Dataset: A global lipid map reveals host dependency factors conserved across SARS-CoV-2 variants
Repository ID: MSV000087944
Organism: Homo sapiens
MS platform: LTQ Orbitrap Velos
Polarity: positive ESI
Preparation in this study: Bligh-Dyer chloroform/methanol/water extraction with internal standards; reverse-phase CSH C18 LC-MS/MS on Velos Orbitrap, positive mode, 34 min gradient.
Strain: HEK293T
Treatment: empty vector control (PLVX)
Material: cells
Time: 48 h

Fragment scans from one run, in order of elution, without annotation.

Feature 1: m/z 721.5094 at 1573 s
184.043  93 | 185.132  27 | 365.422  25 | 366.395  29 | 384.360  16 | 397.401  38 | 577.661  17 | 581.740  27 | 595.469  49 | 597.608  14 | 633.707  14 | 636.645  16 | 639.562  33 | 661.509  30 | 663.626  30 | 702.804  70 | 703.736  100 | 704.471  19

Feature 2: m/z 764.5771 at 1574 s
465.438  45 | 467.455  30 | 491.429  27 | 493.498  100 | 495.568  5 | 507.608  4 | 519.573  36 | 521.507  56 | 523.592  9 | 547.514  45 | 549.580  34 | 575.624  28 | 577.578  9 | 603.566  11 | 745.647  35 | 746.682  45 | 747.738  22

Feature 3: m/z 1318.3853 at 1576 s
1259.452  100 | 1301.120  29

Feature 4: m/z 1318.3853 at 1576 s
460.210  16 | 877.309  6 | 918.039  100 | 1094.963  93 | 1101.894  49 | 1227.030  72 | 1250.034  39 | 1262.019  16 | 1274.599  36 | 1300.064  38 | 1300.806  8

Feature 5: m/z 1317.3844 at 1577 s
336.356  6 | 835.440  9 | 1058.939  13 | 1117.768  9 | 1185.456  9 | 1234.973  5 | 1243.049  5 | 1281.052  20 | 1299.096  100

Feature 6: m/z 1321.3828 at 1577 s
699.364  44 | 714.718  87 | 1233.876  69 | 1259.202  15 | 1261.610  18 | 1275.731  38 | 1279.172  41 | 1280.143  100 | 1281.091  73 | 1292.070  56 | 1303.040  63 | 1303.818  77

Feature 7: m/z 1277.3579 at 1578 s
281.156  67 | 282.237  25 | 295.180  18 | 324.995  15 | 327.057  20 | 341.115  62 | 342.063  25 | 343.095  15 | 355.228  100 | 356.077  28 | 357.163  44 | 429.094  78 | 430.127  61 | 431.143  40 | 503.132  50 | 504.295  22 | 505.230  21 | 1261.096  16

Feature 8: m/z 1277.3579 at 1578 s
266.929  14 | 280.979  45 | 282.056  21 | 324.969  16 | 327.012  7 | 341.039  28 | 342.192  13 | 355.147  100 | 356.136  41 | 415.077  11 | 429.129  84 | 430.127  49 | 502.544  8 | 503.186  52 | 504.161  31 | 1244.147  10 | 1259.007  10 | 1260.027  7

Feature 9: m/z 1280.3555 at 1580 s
281.074  30 | 283.162  22 | 326.105  20 | 328.158  21 | 341.044  32 | 344.003  18 | 355.201  100 | 356.174  37 | 357.153  27 | 429.176  47 | 430.219  27 | 431.076  32 | 504.246  37 | 505.158  33 | 506.171  27 | 507.266  25 | 1068.998  24 | 1222.419  28

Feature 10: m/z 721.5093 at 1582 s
184.143  100 | 185.123  19 | 364.355  46 | 366.454  39 | 397.361  43 | 437.342  18 | 595.524  57 | 597.580  26 | 601.631  18 | 623.875  17 | 636.281  22 | 638.469  21 | 639.365  17 | 653.348  35 | 663.488  55 | 679.783  15 | 702.939  29 | 703.709  69

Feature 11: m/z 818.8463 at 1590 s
551.608  100 | 552.274  62 | 605.618  21

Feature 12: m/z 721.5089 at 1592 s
184.066  75 | 185.096  48 | 397.320  34 | 437.296  17 | 581.632  56 | 595.623  40 | 597.633  26 | 623.632  34 | 633.703  15 | 639.430  17 | 653.238  30 | 660.733  28 | 661.701  52 | 663.628  41 | 689.451  17 | 702.693  100 | 703.664  77 | 704.604  20

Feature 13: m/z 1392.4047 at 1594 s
1111.885  26 | 1332.430  11 | 1333.784  36 | 1366.903  100 | 1373.347  56

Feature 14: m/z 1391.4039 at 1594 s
352.208  1 | 950.512  1 | 1071.920  3 | 1112.360  3 | 1155.253  7 | 1188.883  5 | 1229.503  3 | 1259.393  8 | 1304.603  4 | 1322.989  3 | 1332.416  6 | 1349.942  10 | 1373.302  6 | 1374.306  3 | 1391.401  100

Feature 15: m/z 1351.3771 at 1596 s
429.111  19 | 847.055  100 | 958.953  79

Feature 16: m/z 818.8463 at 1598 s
268.338  43 | 551.547  79 | 552.182  100 | 605.677  20

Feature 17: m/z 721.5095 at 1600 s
184.002  74 | 185.122  14 | 320.393  16 | 321.381  20 | 324.373  19 | 338.281  27 | 342.380  16 | 356.391  32 | 366.452  21 | 368.379  18 | 382.394  25 | 396.437  16 | 397.370  23 | 597.680  17 | 661.629  66 | 663.545  47 | 702.734  100 | 703.659  65

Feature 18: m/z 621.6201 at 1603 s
141.141  14 | 183.030  16 | 225.159  20 | 239.193  16 | 263.314  19 | 266.309  22 | 281.205  23 | 297.314  13 | 309.265  32 | 322.298  42 | 338.330  76 | 347.369  20 | 365.202  18 | 381.461  11 | 551.677  15 | 552.753  16 | 603.530  100 | 604.555  21

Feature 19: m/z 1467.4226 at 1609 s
590.400  16 | 864.229  53 | 875.926  24 | 877.863  6 | 878.697  9 | 893.427  37 | 902.462  9 | 1184.935  14 | 1414.971  15 | 1449.480  9 | 1467.433  100

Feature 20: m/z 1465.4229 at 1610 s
587.566  12 | 589.679  15 | 750.605  17 | 859.630  24 | 862.022  26 | 871.763  16 | 873.558  24 | 899.746  13 | 1081.126  11 | 1382.812  16 | 1407.500  23 | 1423.078  37 | 1425.267  11 | 1445.806  17 | 1447.073  41 | 1448.378  23 | 1449.077  15 | 1465.437  100

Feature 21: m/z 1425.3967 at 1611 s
504.057  42 | 577.590  21 | 606.784  24 | 825.652  14 | 849.629  30 | 850.422  42 | 851.608  76 | 876.968  31 | 1142.832  27 | 1144.971  15 | 1147.978  18 | 1250.423  11 | 1283.560  34 | 1366.139  28 | 1371.343  100 | 1408.488  88 | 1409.264  46 | 1410.071  19

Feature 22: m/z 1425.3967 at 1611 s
338.175  11 | 428.980  4 | 437.279  12 | 504.171  14 | 576.900  3 | 603.796  17 | 631.544  4 | 671.590  26 | 849.355  94 | 850.734  20 | 874.731  17 | 1143.567  9 | 1366.101  8 | 1372.109  12 | 1379.828  10 | 1407.269  100 | 1408.092  8 | 1425.414  71

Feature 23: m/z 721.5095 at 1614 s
184.122  100 | 364.424  38 | 366.452  28 | 397.012  19 | 509.616  17 | 580.692  15 | 581.561  26 | 601.411  14 | 605.369  23 | 639.024  16 | 639.712  19 | 660.713  24 | 661.663  53 | 662.957  35 | 663.674  47 | 702.676  53 | 703.698  75 | 704.600  32

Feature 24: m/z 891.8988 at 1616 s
268.301  6 | 338.307  13 | 341.354  100 | 605.600  74 | 891.902  5

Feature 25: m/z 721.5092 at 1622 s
184.019  100 | 185.025  9 | 338.325  17 | 366.366  25 | 397.305  18 | 469.228  9 | 580.725  14 | 581.622  15 | 597.546  11 | 623.684  11 | 638.668  11 | 639.429  22 | 653.248  15 | 661.478  30 | 663.534  32 | 675.753  10 | 702.656  44 | 703.637  37

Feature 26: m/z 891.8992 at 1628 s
268.301  6 | 338.307  15 | 341.354  100 | 605.600  73 | 891.900  4

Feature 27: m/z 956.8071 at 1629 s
478.497  32 | 644.683  8 | 657.705  100 | 658.698  42 | 672.682  12 | 699.636  12 | 700.840  25 | 718.690  60 | 773.900  26 | 800.068  9 | 824.881  11 | 883.899  8 | 896.742  34 | 910.862  31 | 911.999  10 | 927.552  10 | 938.208  21 | 938.966  81

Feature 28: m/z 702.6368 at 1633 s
335.407  10 | 339.354  36 | 364.317  100 | 431.365  11 | 432.359  13 | 473.479  8 | 503.313  14 | 573.711  10 | 576.412  11 | 620.059  27 | 642.577  11 | 643.408  10 | 644.537  19 | 666.510  9 | 682.403  9 | 683.700  16 | 684.740  97 | 685.705  94

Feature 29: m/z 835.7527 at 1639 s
446.849  14 | 536.452  12 | 550.465  35 | 562.493  18 | 564.502  42 | 576.795  23 | 592.589  12 | 745.547  14 | 747.762  18 | 748.586  21 | 775.767  40 | 776.625  40 | 777.595  24 | 778.231  13 | 816.832  14 | 817.614  15 | 818.726  18 | 835.746  100

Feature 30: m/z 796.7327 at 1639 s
495.450  26 | 496.477  61 | 497.439  51 | 521.494  21 | 522.464  75 | 523.462  89 | 524.497  63 | 525.489  61 | 549.507  22 | 550.514  82 | 551.504  100 | 552.529  7 | 553.592  8 | 577.616  13 | 578.547  36 | 579.514  45 | 778.994  9 | 779.744  26

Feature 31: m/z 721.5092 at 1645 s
184.041  100 | 364.409  29 | 365.343  55 | 366.312  41 | 381.686  20 | 382.397  98 | 397.388  23 | 440.849  17 | 454.300  17 | 579.197  20 | 653.291  22 | 660.734  31 | 661.567  39 | 663.650  42 | 677.841  19 | 702.709  48 | 703.647  58 | 711.947  21

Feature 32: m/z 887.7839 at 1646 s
110.984  5 | 130.888  5 | 138.983  4 | 184.076  15 | 216.975  6 | 228.077  5 | 258.857  4 | 325.849  5 | 493.593  5 | 537.368  7 | 539.718  5 | 631.537  9 | 651.718  5 | 680.807  5 | 688.213  5 | 757.944  5 | 787.596  8 | 887.781  100

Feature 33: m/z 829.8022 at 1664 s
523.845  100 | 570.496  90 | 571.288  52 | 812.778  8

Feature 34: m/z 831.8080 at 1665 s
523.543  10 | 524.524  23 | 525.541  17 | 570.657  35 | 571.637  100 | 572.610  76 | 575.581  3 | 813.868  5 | 814.832  6

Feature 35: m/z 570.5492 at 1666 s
121.086  6 | 123.106  6 | 125.085  3 | 135.090  11 | 137.049  6 | 149.111  9 | 151.093  4 | 158.132  4 | 163.106  3 | 172.204  4 | 207.169  5 | 225.178  52 | 254.298  24 | 271.336  7 | 272.294  100 | 299.248  13 | 328.338  15

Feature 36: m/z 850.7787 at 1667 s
549.561  44 | 550.524  100 | 551.507  42 | 575.555  19 | 576.515  43 | 577.562  43 | 578.564  52 | 579.534  28 | 603.576  8 | 604.574  21 | 605.576  12 | 832.737  36 | 833.782  20

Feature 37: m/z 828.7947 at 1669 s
523.529  18 | 524.634  4 | 543.521  6 | 545.529  49 | 546.523  18 | 549.569  13 | 550.562  6 | 551.596  4 | 569.554  39 | 571.551  100 | 572.529  37 | 573.535  27 | 574.543  9 | 577.563  10 | 578.579  4 | 599.551  68 | 600.546  26

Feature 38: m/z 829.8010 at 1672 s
523.603  15 | 524.577  22 | 570.689  52 | 571.649  100 | 572.564  6 | 573.562  8 | 574.592  4 | 813.870  5

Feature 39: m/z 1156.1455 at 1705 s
268.301  12 | 269.305  3 | 338.307  29 | 339.310  12 | 605.601  99 | 606.604  100 | 607.607  5

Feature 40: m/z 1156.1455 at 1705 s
338.398  15 | 605.753  100 | 606.413  39 | 1138.164  11

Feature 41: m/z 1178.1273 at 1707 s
130.904  5 | 131.015  5 | 131.127  1 | 840.830  1 | 1160.120  1 | 1178.128  100

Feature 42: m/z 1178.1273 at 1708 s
840.991  81 | 1160.250  100 | 1161.342  99

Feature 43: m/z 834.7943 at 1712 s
114.085  25 | 131.038  24 | 184.074  61 | 255.741  24 | 259.097  27 | 283.046  39 | 335.943  26 | 360.030  26 | 376.032  28 | 570.552  100 | 592.536  93 | 646.277  32 | 701.350  42 | 734.257  28

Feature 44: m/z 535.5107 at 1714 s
121.137  9 | 123.152  27 | 127.169  15 | 135.094  15 | 137.158  21 | 141.125  23 | 149.184  13 | 151.188  17 | 168.991  16 | 225.254  33 | 237.280  21 | 263.322  33 | 281.190  100 | 289.341  24 | 307.327  57 | 453.123  14 | 475.392  10 | 517.475  17

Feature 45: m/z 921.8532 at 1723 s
399.439  34 | 555.525  22 | 563.608  73 | 593.816  32 | 607.169  21 | 607.795  34 | 609.823  25 | 622.750  18 | 633.914  19 | 637.631  53 | 639.718  100 | 665.648  41 | 669.698  18 | 734.911  31 | 789.503  26 | 886.001  19 | 904.179  47 | 905.151  33

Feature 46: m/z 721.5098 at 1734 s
184.146  100 | 185.151  28 | 253.261  33 | 382.675  41 | 387.313  28 | 397.374  40 | 535.546  24 | 547.782  30 | 597.643  40 | 636.415  27 | 639.321  46 | 647.774  26 | 661.271  85 | 662.667  30 | 663.546  64 | 680.733  31 | 702.834  78 | 703.787  87

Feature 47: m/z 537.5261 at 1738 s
111.085  5 | 113.098  12 | 127.117  16 | 137.146  8 | 141.168  23 | 151.192  5 | 155.184  24 | 169.178  36 | 183.102  9 | 225.258  38 | 239.265  18 | 257.323  14 | 263.311  35 | 280.263  6 | 281.239  100 | 297.324  36 | 299.313  7 | 519.789  19

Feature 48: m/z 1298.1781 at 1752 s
98.877  56 | 145.123  63 | 162.794  57 | 226.772  58 | 247.010  56 | 402.319  72 | 495.035  63 | 541.919  60 | 586.233  84 | 680.195  70 | 714.350  60 | 716.768  65 | 881.094  89 | 951.685  59 | 955.285  72 | 1006.302  67 | 1179.522  69 | 1279.963  100

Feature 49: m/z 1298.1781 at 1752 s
699.826  9 | 914.648  13 | 1046.398  18 | 1101.987  7 | 1122.997  9 | 1179.166  16 | 1208.544  14 | 1239.147  10 | 1240.783  13 | 1250.123  11 | 1253.271  12 | 1268.041  21 | 1278.951  9 | 1280.161  100 | 1281.312  44 | 1282.076  31 | 1283.219  7 | 1290.190  7

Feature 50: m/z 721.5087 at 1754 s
184.026  79 | 185.089  23 | 366.283  19 | 373.270  17 | 397.385  100 | 533.561  23 | 581.063  19 | 605.205  17 | 607.538  16 | 639.009  32 | 661.098  68 | 662.733  20 | 663.520  62 | 676.680  19 | 685.848  15 | 702.703  84 | 703.664  76 | 704.688  40

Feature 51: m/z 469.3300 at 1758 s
329.345  100 | 381.284  3 | 387.297  10 | 408.692  4 | 409.359  7 | 411.318  13 | 423.359  4 | 451.137  12 | 452.393  4

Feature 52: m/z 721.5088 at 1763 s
184.056  72 | 340.240  29 | 530.564  41 | 532.786  31 | 540.623  27 | 581.665  23 | 597.667  25 | 623.669  27 | 633.689  41 | 636.531  28 | 638.104  30 | 639.079  45 | 647.517  29 | 660.722  39 | 661.762  70 | 663.419  88 | 702.686  38 | 703.814  100

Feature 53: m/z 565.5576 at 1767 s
123.062  8 | 127.045  27 | 137.180  15 | 141.127  29 | 155.052  29 | 165.159  12 | 169.216  36 | 197.224  24 | 225.243  19 | 239.261  16 | 253.319  36 | 257.262  12 | 281.309  52 | 291.290  39 | 297.322  40 | 309.301  100 | 325.385  13 | 547.713  13

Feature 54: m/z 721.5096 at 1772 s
184.058  100 | 397.337  49 | 437.384  35 | 464.795  26 | 553.485  22 | 581.507  46 | 597.550  39 | 635.568  29 | 639.253  100 | 653.110  27 | 660.854  38 | 661.689  58 | 663.604  79 | 664.573  26 | 676.507  22 | 677.535  35 | 702.867  59 | 703.767  53

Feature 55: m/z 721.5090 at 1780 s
183.963  100 | 184.934  30 | 397.385  75 | 469.060  38 | 537.589  28 | 541.582  25 | 557.116  33 | 573.506  24 | 581.501  69 | 601.305  30 | 623.775  29 | 636.574  31 | 638.970  46 | 660.825  27 | 661.644  39 | 663.631  70 | 702.648  77 | 703.798  85

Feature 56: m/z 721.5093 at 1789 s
184.099  100 | 397.364  45 | 521.418  14 | 533.600  16 | 571.150  15 | 575.858  17 | 581.684  15 | 603.184  12 | 623.688  19 | 629.032  11 | 639.362  44 | 647.564  11 | 653.044  24 | 656.686  13 | 661.587  20 | 663.610  58 | 702.898  54 | 703.805  34

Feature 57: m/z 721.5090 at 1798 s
184.022  80 | 321.268  30 | 364.296  25 | 366.398  36 | 397.324  58 | 398.374  27 | 459.344  26 | 575.527  33 | 592.550  25 | 597.505  43 | 636.336  40 | 637.889  36 | 639.371  55 | 653.352  25 | 661.383  31 | 663.540  52 | 702.838  90 | 703.723  100

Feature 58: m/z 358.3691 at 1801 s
88.073  8 | 102.006  5 | 110.036  8 | 339.420  30 | 340.399  100

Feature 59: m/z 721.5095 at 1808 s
184.013  91 | 255.216  29 | 397.312  80 | 421.210  27 | 490.574  39 | 570.678  41 | 576.943  34 | 580.786  36 | 585.321  35 | 636.348  100 | 638.943  52 | 647.569  34 | 661.617  74 | 663.548  51 | 686.352  31 | 691.816  30 | 702.921  85 | 703.721  55

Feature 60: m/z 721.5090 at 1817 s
184.112  55 | 353.325  13 | 397.408  36 | 465.239  11 | 541.597  12 | 549.465  15 | 563.559  12 | 571.271  12 | 580.682  21 | 581.381  24 | 597.720  14 | 623.618  13 | 636.227  14 | 639.190  54 | 653.184  27 | 661.551  32 | 663.472  100 | 712.680  13

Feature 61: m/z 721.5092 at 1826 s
184.100  88 | 397.338  100 | 415.432  17 | 464.484  17 | 497.381  25 | 563.598  36 | 635.651  25 | 636.614  25 | 639.534  64 | 653.392  36 | 660.726  25 | 661.575  38 | 663.646  63 | 676.465  16 | 683.407  24 | 689.848  18 | 703.827  33 | 716.067  21

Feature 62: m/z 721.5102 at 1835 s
184.046  100 | 297.351  21 | 305.126  19 | 364.402  24 | 366.386  19 | 397.367  50 | 554.114  20 | 571.273  20 | 592.965  26 | 595.180  20 | 636.344  33 | 637.320  36 | 639.212  46 | 653.232  52 | 660.951  62 | 663.530  99 | 702.699  44 | 703.652  100

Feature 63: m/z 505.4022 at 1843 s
169.175  12 | 252.938  28 | 281.336  12 | 355.141  20 | 370.852  18 | 387.221  12 | 389.268  13 | 423.112  85 | 433.257  12 | 437.269  92 | 445.333  66 | 446.304  23 | 447.246  63 | 448.276  16 | 473.567  13 | 487.531  100 | 488.441  89 | 496.674  21

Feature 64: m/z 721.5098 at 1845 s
184.085  66 | 397.284  20 | 415.242  26 | 437.151  33 | 571.182  50 | 581.419  35 | 594.723  22 | 636.451  63 | 639.016  100 | 639.753  39 | 653.342  65 | 660.852  31 | 661.470  34 | 662.683  49 | 663.504  93 | 675.466  27 | 702.704  90 | 703.663  94

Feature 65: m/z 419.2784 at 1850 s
85.122  3 | 149.067  15 | 187.115  3 | 254.924  67 | 268.962  100 | 274.957  17 | 279.144  5 | 293.194  11 | 301.345  5 | 337.335  21 | 351.150  6 | 359.188  8 | 361.024  11 | 363.434  4 | 400.473  6 | 401.372  14

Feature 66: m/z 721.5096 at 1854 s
184.040  50 | 365.368  32 | 397.288  41 | 503.288  25 | 540.453  26 | 574.466  41 | 581.330  44 | 609.544  24 | 623.571  34 | 636.601  41 | 639.136  67 | 653.090  84 | 661.459  52 | 663.488  70 | 665.332  28 | 685.442  38 | 702.639  36 | 703.677  100

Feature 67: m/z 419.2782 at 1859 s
127.153  7 | 149.102  10 | 187.131  5 | 204.932  3 | 245.010  3 | 254.921  90 | 268.979  100 | 275.143  10 | 293.260  6 | 301.259  8 | 303.247  7 | 307.337  3 | 337.222  28 | 351.134  6 | 359.263  11 | 361.291  11 | 401.380  10 | 402.398  5

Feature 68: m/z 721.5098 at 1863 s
184.126  46 | 365.382  28 | 397.355  22 | 465.365  49 | 557.021  26 | 562.528  26 | 580.881  21 | 581.791  28 | 597.618  22 | 636.342  45 | 638.628  34 | 639.514  100 | 652.804  38 | 653.442  30 | 662.851  30 | 702.742  45 | 703.624  68 | 704.534  23

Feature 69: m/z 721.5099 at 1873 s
184.194  34 | 364.749  30 | 397.326  55 | 437.311  32 | 479.295  35 | 557.353  28 | 571.169  36 | 579.418  47 | 581.401  42 | 597.671  34 | 603.792  24 | 623.663  29 | 639.281  82 | 653.426  23 | 661.458  55 | 663.617  78 | 675.282  27 | 703.842  100

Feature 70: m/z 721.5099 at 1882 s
184.134  14 | 364.230  6 | 393.152  9 | 397.299  14 | 557.232  6 | 571.278  10 | 581.560  8 | 635.844  6 | 639.212  25 | 653.287  13 | 661.455  13 | 663.528  16 | 675.365  9 | 676.612  6 | 681.179  6 | 702.645  6 | 703.705  24 | 721.509  100

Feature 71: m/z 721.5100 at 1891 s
184.094  23 | 363.429  16 | 364.434  16 | 365.705  21 | 397.311  60 | 533.676  29 | 535.565  18 | 605.439  17 | 623.604  23 | 636.322  23 | 639.250  100 | 653.174  69 | 661.072  35 | 661.758  39 | 663.346  61 | 678.007  19 | 702.889  63 | 703.832  85

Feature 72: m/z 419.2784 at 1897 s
99.066  4 | 127.076  7 | 149.051  5 | 254.957  64 | 268.918  100 | 274.306  3 | 275.137  7 | 293.026  5 | 334.051  3 | 336.337  13 | 337.182  14 | 351.097  10 | 402.397  4

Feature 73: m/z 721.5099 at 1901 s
184.010  30 | 364.391  26 | 366.426  31 | 397.354  51 | 517.330  23 | 557.274  21 | 581.384  19 | 585.286  26 | 597.576  40 | 623.586  37 | 639.196  49 | 647.578  33 | 653.006  36 | 661.342  100 | 663.543  67 | 702.772  50 | 703.573  63 | 704.689  23

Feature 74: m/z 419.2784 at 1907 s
127.044  7 | 149.068  6 | 186.956  7 | 253.031  3 | 254.133  6 | 255.020  67 | 267.943  6 | 268.972  100 | 275.116  11 | 293.131  4 | 336.942  21 | 351.021  5 | 359.106  5 | 361.206  6 | 400.310  4 | 401.408  10 | 402.437  3
